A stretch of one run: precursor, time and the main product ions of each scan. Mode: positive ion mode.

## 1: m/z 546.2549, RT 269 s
144.0771 111
156.0802 468
174.0925 146
175.0645 86
188.0659 97
229.1003 149
230.0793 430
245.1898 77
247.1065 999
431.2246 128

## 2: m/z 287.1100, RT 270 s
55.0558 109
71.0508 239
72.0829 987
99.0452 560
144.0951 91
144.1053 107
170.1176 382
183.0964 109
198.1151 213
287.1098 999

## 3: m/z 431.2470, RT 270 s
86.0996 594
144.1036 369
187.1485 841
197.1202 359
197.1301 863
225.1230 999
226.1187 616
303.0852 357
314.1697 681
339.0972 377

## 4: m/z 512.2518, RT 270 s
144.0950 228
145.1168 320
181.0968 204
213.1213 222
223.0900 624
226.1016 999
231.0936 519
247.1112 418
255.1352 424
369.1563 438

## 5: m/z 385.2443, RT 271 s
70.0670 597
72.0834 100
86.0983 224
175.1093 129
183.1494 999
185.1634 86
211.1436 668
213.1589 73
310.2199 72
349.1672 114

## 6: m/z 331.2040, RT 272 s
70.0667 135
84.0460 273
86.0977 274
90.0566 140
129.0664 223
187.1438 71
188.1480 132
197.1278 999
225.1255 182
331.2017 149

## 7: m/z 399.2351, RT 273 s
70.0671 86
84.0471 75
181.0963 129
209.0866 76
227.1032 83
251.1188 87
268.1362 60
286.1523 576
331.0900 67
399.2292 999

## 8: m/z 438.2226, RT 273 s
84.0825 149
130.0867 999
136.0711 135
137.0654 124
182.0845 169
229.1543 479
257.1465 131
281.1501 97
309.1426 118
420.1442 98

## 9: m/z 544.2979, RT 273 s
70.0671 250
86.0966 100
169.1312 403
197.1258 657
201.1244 112
235.0889 173
310.2057 219
348.1875 127
397.2485 248
544.3054 999

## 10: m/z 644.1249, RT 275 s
338.1027 68
382.1353 49
406.1095 49
516.0638 108
552.1746 50
599.0994 88
626.1873 49
626.2325 51
627.3070 61
644.1217 999

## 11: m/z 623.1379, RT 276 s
207.1128 263
241.1046 284
310.1007 302
363.1143 349
476.0614 299
494.0977 458
533.1169 317
605.2008 534
605.2443 337
623.1439 999

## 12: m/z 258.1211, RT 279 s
118.0685 66
145.0759 130
173.0738 91
184.0709 67
186.0900 134
186.1031 138
214.0939 310
215.1052 719
243.0970 999
258.1189 807

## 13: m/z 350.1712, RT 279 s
96.0444 79
136.0387 90
175.0869 60
176.0919 46
201.0440 60
207.1113 999
235.1075 91
255.1301 228
278.0716 50
350.1713 387

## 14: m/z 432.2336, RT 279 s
72.0834 167
86.0974 224
144.1040 999
176.0885 124
186.1721 157
200.1122 124
219.1304 97
257.1820 621
261.1458 212
285.1849 130

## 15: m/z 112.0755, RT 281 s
54.0019 374
54.9866 54
56.9656 343
70.0638 999
70.9433 92
71.0458 122
71.9539 123
82.9783 66
94.0236 35
112.0721 481

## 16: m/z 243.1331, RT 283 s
56.0528 87
84.0460 999
86.0979 678
129.0651 69
141.0660 64
141.1026 51
152.1069 59
169.1357 58
197.1278 500
225.1256 127

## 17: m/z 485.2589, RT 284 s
84.0450 76
86.0984 162
129.0662 41
138.0863 27
141.0598 54
180.1110 25
197.1267 626
225.1228 999
243.1342 948
467.1840 65

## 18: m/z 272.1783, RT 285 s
70.0667 330
138.0567 211
208.0891 157
213.0162 323
226.0526 371
226.0901 256
230.0866 227
241.1021 158
254.0818 207
272.1758 999

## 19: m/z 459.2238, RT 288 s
86.0958 44
143.0761 83
144.0792 999
171.0929 47
185.1655 46
213.1611 59
217.0968 780
247.1307 135
413.1441 87
441.1143 75

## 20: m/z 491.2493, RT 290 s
86.0977 50
120.0640 96
128.1066 78
143.0727 71
144.0808 999
156.1005 88
217.0963 810
257.1514 140
275.1579 66
491.2566 54

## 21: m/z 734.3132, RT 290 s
116.0716 165
136.0758 410
144.0802 84
217.0995 106
240.0962 166
279.1326 556
375.1634 196
403.1586 798
518.1729 62
518.2250 999

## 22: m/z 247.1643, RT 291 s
60.0483 325
86.0982 999
95.0638 34
101.0214 70
116.0728 87
130.9953 53
134.0817 361
157.0784 44
204.1361 33
229.1564 35

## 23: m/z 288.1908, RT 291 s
69.0720 120
72.0826 122
75.0569 136
86.0979 750
143.1185 999
144.1038 33
158.0892 40
171.1149 122
175.1087 31
242.1340 80

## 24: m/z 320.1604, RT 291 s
68.0528 64
70.0670 999
86.0979 77
116.0715 114
120.0803 142
127.0885 77
155.0808 146
173.0957 81
223.1124 78
320.1605 329

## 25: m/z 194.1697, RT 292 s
77.0380 150
79.0556 149
107.0483 999
120.0720 220
123.0907 751
124.0953 364
135.0411 586
148.0854 326
178.0854 441
194.1667 815

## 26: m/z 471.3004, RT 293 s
70.0670 166
86.0947 70
144.0803 310
217.0966 255
218.1011 76
225.1350 62
239.1775 101
245.1094 999
297.1099 59
471.3050 119

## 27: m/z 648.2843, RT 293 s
136.0708 209
144.0838 717
217.0975 630
285.1272 370
328.2197 216
432.1263 434
464.0874 386
464.1960 300
612.1879 295
630.2226 999

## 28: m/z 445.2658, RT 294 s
72.0834 203
86.0994 234
131.0017 448
144.0821 999
171.1520 219
185.1635 141
217.0982 841
247.1298 198
261.0664 299
341.0162 150

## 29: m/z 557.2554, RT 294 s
186.0912 361
225.1219 370
241.0795 838
259.0920 672
298.1024 373
299.0992 374
316.1101 999
392.2010 367
423.1589 317
539.2568 546

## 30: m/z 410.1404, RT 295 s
86.0985 56
152.0690 67
181.1331 77
182.9865 70
185.0083 335
185.1665 71
239.0508 97
241.0630 999
369.0974 130
369.1218 190

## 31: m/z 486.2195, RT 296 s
144.0788 292
170.0423 544
187.0672 999
187.0948 381
197.1312 535
217.0853 308
225.1161 365
261.0515 281
302.0959 242
338.1078 256

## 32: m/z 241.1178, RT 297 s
68.0527 313
70.0677 999
72.0829 306
77.0422 228
138.0899 517
151.0423 442
156.1061 200
161.0573 203
167.0638 259
183.0870 216

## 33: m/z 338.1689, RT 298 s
126.0919 244
181.1026 416
207.0996 198
235.1408 999
236.1164 211
263.1326 297
264.1355 335
267.1310 299
281.1528 307
320.1313 287

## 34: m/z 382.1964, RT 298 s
86.0965 750
136.0755 887
162.0745 278
165.0556 622
173.1274 457
182.0817 999
201.1245 759
237.1317 275
269.1096 859
279.0987 332

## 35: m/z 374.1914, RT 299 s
72.0857 228
86.0967 999
116.0680 281
130.0551 175
144.1033 303
148.0603 224
231.1438 186
261.1498 421
270.0076 176
356.1886 202

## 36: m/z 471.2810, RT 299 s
70.0680 183
86.0963 93
199.1832 92
227.0970 42
227.1735 70
239.1705 65
245.1131 999
246.1105 22
282.0833 24
453.2727 40

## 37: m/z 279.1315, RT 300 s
65.0419 40
81.0372 16
93.0351 39
121.0284 77
149.0229 999
177.1116 15
179.0777 19
180.0608 134
201.0475 72
279.1326 135

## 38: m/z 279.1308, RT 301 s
57.0725 17
65.0406 57
93.0337 51
121.0282 93
147.0336 14
149.0233 999
180.0605 82
201.0451 104
205.0767 21
279.1277 113

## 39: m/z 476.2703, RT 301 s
86.0987 782
143.1222 247
171.1121 380
201.1247 302
256.2081 242
284.1993 500
343.2346 405
353.2169 284
371.2310 248
476.2728 999

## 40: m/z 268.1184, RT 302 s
77.0425 37
94.0415 91
122.0348 167
137.0591 999
138.0544 53
179.0661 133
194.0802 42
250.0728 38
250.1130 148
268.1205 124

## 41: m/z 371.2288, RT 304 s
70.0663 262
73.0484 350
215.1387 448
222.9321 115
248.9868 157
250.9672 459
265.0305 106
266.9988 999
281.0539 163
355.0728 279

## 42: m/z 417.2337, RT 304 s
86.0986 632
116.0729 272
131.0460 462
144.1004 999
171.0733 462
197.0669 319
215.1363 740
229.1176 305
243.1271 275
417.2289 309

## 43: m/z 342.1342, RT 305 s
70.0669 361
149.0808 132
192.1377 240
199.0769 134
250.1154 128
255.0704 147
274.1004 228
324.1133 273
324.1324 260
342.1322 999

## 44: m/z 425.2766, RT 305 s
70.0667 182
86.0958 49
116.0698 63
136.0401 68
185.1614 139
213.1209 999
294.0590 80
310.2172 51
379.1223 91
407.1505 47

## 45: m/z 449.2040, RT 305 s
72.0831 236
132.0801 264
136.0771 130
175.1048 115
178.0845 999
223.1043 306
247.1016 274
306.1639 163
334.1409 455
374.1772 240

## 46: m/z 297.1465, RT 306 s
112.0383 222
191.0002 337
203.0022 171
205.0170 222
207.0310 352
207.0761 130
248.9872 878
265.0142 736
281.0526 999
297.1468 190

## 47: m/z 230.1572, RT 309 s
70.0679 999
71.0707 544
125.0698 109
126.0762 311
152.0653 121
168.0763 147
181.0954 104
182.0986 752
198.0897 123
230.1583 133

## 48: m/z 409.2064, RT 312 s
72.0841 590
120.0832 497
129.1016 201
132.0883 214
205.0940 510
207.1138 233
297.0574 517
304.1673 170
368.0897 296
409.2067 999

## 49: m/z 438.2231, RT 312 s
86.0974 53
96.0462 97
130.0522 48
136.0732 39
168.1371 128
195.0980 33
259.1215 46
263.1615 31
263.1805 240
438.2226 999

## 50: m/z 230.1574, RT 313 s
70.0668 999
71.0705 375
144.0822 370
155.0002 172
156.1042 239
181.0982 200
186.0852 232
198.0915 284
212.1143 186
230.1574 145

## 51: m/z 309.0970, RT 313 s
70.0638 173
89.0391 211
117.0338 489
145.0287 812
149.0613 263
177.0530 999
195.0989 156
263.0882 140
277.1241 115
291.1153 118

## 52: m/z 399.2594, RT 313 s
70.0668 905
137.0697 354
144.1044 305
169.1301 999
183.1504 522
197.1292 810
211.1362 298
259.1089 428
286.1749 286
310.2112 255

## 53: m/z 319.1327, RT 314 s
97.0660 85
139.0517 90
153.0676 46
159.0736 174
180.1041 86
199.1064 113
227.1346 112
255.1318 999
301.1205 82
319.1360 63

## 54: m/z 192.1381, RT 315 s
65.0396 192
68.0559 75
70.0669 132
72.9382 77
82.0636 72
91.0522 999
149.0461 166
164.0666 160
174.0646 75
174.1244 135

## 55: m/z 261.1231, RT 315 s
70.0670 752
91.0560 377
98.0612 126
119.0506 107
136.0754 999
153.0630 90
154.0751 209
170.0593 42
188.1044 50
261.1223 442

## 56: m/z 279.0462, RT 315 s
65.0414 41
78.9680 42
84.0457 73
93.0338 41
121.0300 69
148.0109 31
149.0227 999
150.9872 39
201.0482 89
231.0449 103

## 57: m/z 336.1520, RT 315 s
146.0655 70
187.0873 59
203.0929 82
205.0717 62
219.1121 75
242.1143 157
247.0975 181
265.1081 246
290.1327 74
336.1488 999

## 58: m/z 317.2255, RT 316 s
84.0423 248
86.0981 999
87.0989 440
154.0703 202
195.0863 151
199.1880 344
200.1869 479
204.1441 502
206.0946 155
228.1725 204

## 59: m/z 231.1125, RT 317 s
169.0724 57
184.0991 50
185.1048 72
187.0795 44
200.0619 45
213.0983 43
214.1023 48
215.0788 328
216.0858 274
231.1106 999

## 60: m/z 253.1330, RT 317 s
77.0419 339
91.0555 317
93.0722 158
103.0534 253
118.0532 127
121.0652 935
132.0709 98
133.0765 999
235.1512 114
253.1300 454

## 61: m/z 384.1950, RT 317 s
70.0665 304
71.0696 133
84.0454 463
85.0493 126
129.0652 262
130.0672 144
144.1017 999
145.1052 634
196.0792 132
241.0986 198

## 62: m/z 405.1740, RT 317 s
130.0538 8
177.0556 10
195.0942 8
234.0848 243
262.0801 151
277.1145 17
280.0891 13
294.1389 25
388.1514 8
405.1725 999

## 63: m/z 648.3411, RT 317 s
72.0824 98
144.1025 999
145.1048 265
240.0955 181
265.1544 242
266.1581 261
383.1914 452
384.1960 516
405.1769 101
648.3463 153

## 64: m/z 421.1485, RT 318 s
185.0917 230
191.1157 263
192.0624 235
203.1109 452
221.1319 189
301.1131 294
329.0427 307
403.1241 255
403.1765 340
421.1425 999

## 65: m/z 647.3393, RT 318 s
72.0821 73
129.0657 77
144.1010 999
166.0858 90
240.0960 119
255.1304 52
265.1529 378
366.1591 72
383.1898 737
405.1774 48

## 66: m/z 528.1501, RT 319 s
213.1243 509
231.1142 265
263.1356 283
295.0367 999
325.0870 419
353.0622 273
436.0828 364
510.1258 919
510.1768 263
510.2523 591

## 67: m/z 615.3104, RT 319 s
187.1230 256
231.1078 107
233.1315 999
265.1619 343
310.1021 124
407.2094 142
407.2293 142
523.0717 214
597.1992 458
615.3184 232

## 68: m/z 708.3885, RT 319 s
144.1106 322
183.1511 155
211.1398 667
326.1311 138
326.1426 207
326.1923 138
326.2092 999
405.1793 154
406.1862 154
672.2555 298

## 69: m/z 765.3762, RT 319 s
70.0661 35
144.1019 696
195.0793 47
212.1055 30
240.0955 126
255.1278 57
383.1888 999
406.1625 109
747.2696 46
765.3711 69

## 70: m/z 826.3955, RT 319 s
136.0813 386
144.0992 529
235.1448 732
383.1869 575
405.1767 555
414.1606 150
444.1508 542
444.2050 999
444.2307 387
476.2139 160

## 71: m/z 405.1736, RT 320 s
195.0886 17
234.0834 248
255.1151 8
262.0782 139
273.1225 20
277.1113 17
294.1356 10
387.1706 9
388.1439 11
405.1715 999

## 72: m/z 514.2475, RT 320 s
70.0677 189
129.0673 162
144.1014 811
196.0623 100
229.1179 180
240.1086 277
303.1052 166
383.1997 373
397.1993 190
514.2403 999

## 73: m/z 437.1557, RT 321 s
120.0782 179
156.0810 999
174.0924 216
247.1089 257
294.0147 327
321.1575 195
352.1260 205
419.1688 167
419.2049 279
437.1535 598

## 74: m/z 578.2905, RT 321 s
70.0670 404
148.0438 293
156.0723 678
235.1150 647
263.1252 391
314.1388 321
356.1336 455
506.1748 543
560.1303 999
560.1871 571

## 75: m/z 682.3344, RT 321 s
144.1007 597
255.1299 133
294.1623 190
300.1359 144
383.1910 895
405.1716 111
500.1411 124
638.2339 140
646.2775 282
664.2461 999

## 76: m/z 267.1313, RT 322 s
92.0452 166
105.0727 106
120.0765 190
131.0056 106
135.0942 134
149.0593 253
196.0931 129
207.0684 133
249.1089 109
267.1353 999

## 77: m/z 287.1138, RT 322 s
70.0666 131
143.0435 345
153.0285 131
171.0388 179
171.1087 148
181.0926 175
185.0513 177
199.1075 999
269.1110 402
287.1110 578

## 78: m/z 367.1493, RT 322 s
134.0590 107
161.0736 75
162.0550 895
198.0574 74
206.9987 43
208.0625 999
254.1132 42
331.0994 48
349.1913 37
367.1448 69

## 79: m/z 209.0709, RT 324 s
80.0467 188
98.9771 304
127.0530 819
128.0510 216
153.0511 237
154.0660 921
179.0642 230
181.0766 999
191.1051 212
209.0748 609

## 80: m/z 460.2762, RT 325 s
86.0963 708
128.1087 182
130.0477 480
147.0772 601
173.1279 822
201.1213 515
245.1830 905
260.1618 999
314.2088 190
460.2704 518

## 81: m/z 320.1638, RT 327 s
56.0523 90
69.0728 154
86.0984 721
104.0519 101
120.0795 179
133.0290 221
143.1189 999
150.0566 191
171.1154 232
320.1636 89

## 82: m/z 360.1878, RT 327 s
70.0658 851
86.0980 726
104.0546 479
116.0682 506
149.0860 573
169.1334 780
198.0879 514
213.1237 457
217.1332 999
342.1703 820

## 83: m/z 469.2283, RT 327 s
70.0666 465
86.0984 999
148.0602 430
181.0951 776
187.0330 305
209.1023 403
254.0719 771
261.1538 661
276.1307 402
354.0881 280

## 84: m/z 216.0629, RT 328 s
55.0567 109
71.0507 592
72.0824 477
99.0444 999
144.0819 78
145.0839 86
157.0561 67
158.0930 75
160.0758 75
188.1118 73

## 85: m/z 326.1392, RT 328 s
53.0430 123
70.0689 579
81.0351 999
130.0661 135
152.1096 155
183.1502 370
194.0893 247
211.1434 365
229.1582 134
282.1306 74

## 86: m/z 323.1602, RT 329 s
55.0580 74
56.0533 78
70.0680 40
84.0826 477
120.0827 65
130.0867 999
164.0720 125
166.0845 50
226.1126 40
323.1581 125

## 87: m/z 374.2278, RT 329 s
72.0828 90
84.0817 243
86.0985 31
130.0476 35
130.0867 999
176.0864 60
217.1507 57
229.1553 410
257.1435 33
257.1532 29

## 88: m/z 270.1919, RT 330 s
70.0677 138
167.0666 145
180.0861 139
196.0791 116
208.1143 116
220.1217 123
221.1164 474
238.1225 999
239.1357 279
242.1999 257

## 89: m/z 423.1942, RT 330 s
130.0650 101
143.0727 172
146.0602 83
154.0648 65
158.0956 924
168.0814 246
188.0701 210
213.1212 91
214.0871 440
231.1109 999

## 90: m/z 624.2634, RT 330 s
158.0947 349
168.0791 75
188.0717 79
214.0879 205
231.1117 999
233.1565 41
261.1539 57
350.1979 53
394.1907 38
606.2994 49

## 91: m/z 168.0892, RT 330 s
78.0473 34
88.0307 49
115.0593 49
128.0506 15
139.0539 660
140.0513 526
141.0714 15
151.0494 48
164.0451 50
166.0657 999

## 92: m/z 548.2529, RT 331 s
143.0753 105
146.0590 206
158.0950 592
188.0702 272
214.0868 419
231.1142 999
232.1209 143
300.1383 153
431.1678 91
548.2504 387

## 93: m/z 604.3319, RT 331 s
130.0852 471
144.0745 100
148.0615 122
158.0966 335
214.0866 198
219.0984 233
229.1588 816
231.1132 725
257.1511 758
374.2199 999

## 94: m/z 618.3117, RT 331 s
72.0806 159
148.0598 188
158.0945 466
188.0684 212
214.0849 304
231.1139 999
241.1545 348
247.1301 585
388.2092 376
618.3040 170

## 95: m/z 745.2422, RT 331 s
130.0627 56
158.0968 279
228.9834 87
231.1055 75
358.0357 62
358.0590 117
471.1720 54
515.0896 56
515.1345 999
515.1796 75

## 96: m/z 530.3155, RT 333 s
70.0676 137
158.0937 512
183.1476 298
188.0688 194
211.1436 300
214.0894 337
231.1087 999
232.1185 190
318.0662 170
417.2372 350

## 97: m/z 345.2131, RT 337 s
72.0846 291
86.0954 389
140.1071 203
141.0991 255
155.1209 128
185.1286 999
200.1392 316
229.1200 130
255.1061 137
327.1534 217

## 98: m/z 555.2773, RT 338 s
70.0667 121
86.0961 105
130.0472 193
147.0777 185
188.0798 44
227.1046 133
229.1526 158
230.1551 49
244.1288 999
537.2217 168

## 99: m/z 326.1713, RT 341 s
70.0671 871
72.0826 413
84.0459 320
116.0718 999
138.0903 140
155.1180 144
183.1134 940
239.0465 126
241.0632 524
285.0545 351

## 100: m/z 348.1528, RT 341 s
138.0521 176
145.0701 57
162.1080 66
251.0992 270
268.1413 52
286.0972 54
330.1308 58
330.1742 252
330.1867 86
348.1508 999

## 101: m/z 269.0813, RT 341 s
84.9647 685
115.0484 319
131.0042 680
137.1082 696
162.0905 379
177.0104 741
223.0696 999
223.0859 333
223.1006 333
251.1073 471

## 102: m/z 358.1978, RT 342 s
70.0669 253
72.0836 209
86.0959 221
116.0720 280
144.1003 237
150.0533 405
172.0967 240
178.0479 999
322.1741 227
340.1280 364

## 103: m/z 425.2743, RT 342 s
70.0677 208
86.0963 62
116.0724 136
185.1702 127
213.1213 999
240.0872 41
335.1554 49
407.1480 67
407.2192 121
425.2706 41

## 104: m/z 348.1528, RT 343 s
132.1071 38
138.0543 49
156.0125 52
233.0725 38
246.1226 52
251.0992 119
302.1167 44
330.1693 114
330.1825 38
348.1555 999

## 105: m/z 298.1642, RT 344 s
122.0628 152
133.0526 202
148.0747 551
236.1238 199
237.1373 314
262.1456 606
266.0261 150
280.1544 999
282.0580 245
298.1608 675

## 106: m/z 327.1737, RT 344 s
70.0677 505
71.0700 444
72.0818 413
98.9843 393
116.0739 826
117.0757 459
183.1135 451
184.1190 999
211.0923 265
286.0516 274

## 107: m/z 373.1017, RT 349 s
121.9904 227
250.9754 255
252.9657 224
253.0880 423
263.0729 641
268.9973 462
281.0772 999
295.0593 242
355.1193 869
357.0660 238

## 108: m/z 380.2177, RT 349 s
72.0825 139
91.0569 118
119.0481 67
136.0748 999
235.1422 383
237.1183 48
263.1405 100
281.1453 226
293.1306 40
316.1157 62

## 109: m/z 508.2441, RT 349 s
152.0385 53
197.1276 61
248.0816 68
265.1167 999
265.1616 88
266.0656 71
266.0988 71
266.1223 703
266.1428 167
446.1573 69

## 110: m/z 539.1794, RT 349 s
139.9793 126
184.0552 149
251.0419 82
279.0511 107
281.0508 61
297.0281 47
297.0514 475
297.1435 610
475.1487 66
503.1604 999

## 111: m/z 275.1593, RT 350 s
56.0522 135
57.0365 110
74.0620 999
86.0970 641
116.0688 218
126.0517 177
132.1022 464
144.0648 189
202.0520 96
212.0941 164

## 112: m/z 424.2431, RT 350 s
70.0690 118
86.0971 743
178.0514 75
198.0739 368
199.1772 999
215.1365 104
227.1804 85
265.1137 253
311.1531 337
364.1169 108

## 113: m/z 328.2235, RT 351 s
70.0675 590
72.0825 69
86.0984 114
116.0704 61
169.1313 40
183.1496 62
185.1648 43
211.1463 77
215.1405 999
328.2249 89

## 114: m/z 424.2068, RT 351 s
86.0978 983
136.0741 96
152.0712 169
162.0509 87
198.0680 96
199.1791 999
227.1761 381
265.1136 234
364.1193 104
424.2008 507

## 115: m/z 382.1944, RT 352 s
174.0274 148
235.1351 172
239.1715 405
244.0804 175
262.0195 182
281.1516 502
290.0883 509
346.1209 278
364.1318 642
364.1921 999

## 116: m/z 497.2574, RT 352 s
70.0650 66
84.0811 45
116.0691 69
181.1339 496
209.1312 65
213.1231 58
237.1212 145
243.1422 93
255.1331 999
255.1598 158

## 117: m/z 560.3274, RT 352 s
159.1123 291
173.1301 999
187.1031 89
201.1237 589
231.1733 153
316.1895 103
318.1971 562
318.2125 399
440.1845 121
542.1946 101

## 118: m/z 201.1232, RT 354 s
56.9427 392
67.9389 114
77.0411 243
97.9673 343
100.9307 70
128.0592 549
129.0681 79
140.0547 164
147.0734 336
157.0804 999

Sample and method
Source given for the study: vinegar
MS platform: Agilent 5977B,  TripleTOF5600
Material: commercial vinegar
Title: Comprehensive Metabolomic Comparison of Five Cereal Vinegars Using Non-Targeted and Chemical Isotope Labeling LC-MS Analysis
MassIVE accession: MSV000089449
